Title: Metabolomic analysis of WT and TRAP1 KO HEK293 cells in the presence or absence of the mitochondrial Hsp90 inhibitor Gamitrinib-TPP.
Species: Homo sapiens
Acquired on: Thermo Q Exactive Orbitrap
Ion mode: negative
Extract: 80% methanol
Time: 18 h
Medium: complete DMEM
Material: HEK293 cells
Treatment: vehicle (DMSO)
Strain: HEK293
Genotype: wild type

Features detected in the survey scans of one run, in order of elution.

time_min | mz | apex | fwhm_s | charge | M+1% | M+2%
20.98 | 100.986 | 9.0e4 | 14 | - | - | -
20.98 | 216.929 | 8.3e4 | 12 | - | - | -
20.98 | 194.947 | 8.3e4 | 15 | - | - | -
20.98 | 156.991 | 7.6e4 | 15 | - | - | -
20.98 | 181.947 | 6.2e4 | 49 | - | - | -
20.98 | 173.958 | 5.9e4 | 18 | - | - | -
20.98 | 217.003 | 5.0e4 | 15 | - | - | -
20.98 | 116.072 | 4.3e4 | 15 | - | - | -
20.98 | 76.970 | 4.3e4 | 16 | - | - | -
20.98 | 174.955 | 4.0e4 | 19 | - | - | -
20.98 | 134.973 | 4.0e4 | 47 | - | - | -
20.98 | 222.028 | 3.0e4 | 8 | - | - | -
20.98 | 101.981 | 3.0e4 | 49 | - | - | -
20.98 | 245.986 | 2.7e4 | 23 | - | - | -
21.01 | 99.006 | 1.8e5 | 16 | - | - | -
21.01 | 178.973 | 1.8e5 | 16 | - | - | -
21.01 | 255.233 | 1.4e5 | 7 | - | - | -
21.01 | 283.264 | 1.0e5 | 4 | - | - | -
21.01 | 156.001 | 9.4e4 | 16 | - | - | -
21.01 | 191.020 | 9.1e4 | 12 | - | - | -
21.01 | 181.010 | 7.3e4 | 11 | - | - | -
21.01 | 197.097 | 6.3e4 | 28 | - | - | -
21.01 | 120.038 | 6.1e4 | 19 | - | - | -
21.01 | 136.991 | 5.8e4 | 19 | - | - | -
21.01 | 167.020 | 4.8e4 | 33 | - | - | -
21.01 | 328.925 | 4.6e4 | 11 | - | - | -
21.01 | 256.992 | 4.4e4 | 9 | - | - | -
21.01 | 238.892 | 4.4e4 | 14 | - | - | -
21.01 | 176.936 | 4.3e4 | 20 | - | - | -
21.01 | 250.948 | 4.2e4 | 14 | - | - | -
21.01 | 204.971 | 4.0e4 | 11 | - | - | -
21.01 | 116.973 | 3.2e4 | 12 | - | - | -
21.01 | 220.887 | 2.8e4 | 16 | - | - | -
21.05 | 133.014 | 3.6e5 | 16 | - | - | -
21.05 | 220.938 | 1.0e5 | 4 | - | - | -
21.07 | 239.060 | 4.6e5 | 13 | - | - | -
21.07 | 230.986 | 4.5e5 | 13 | - | - | -
21.07 | 197.976 | 4.3e5 | 8 | - | - | -
21.07 | 397.963 | 4.1e5 | 13 | - | - | -
21.07 | 215.983 | 3.9e5 | 13 | - | - | -
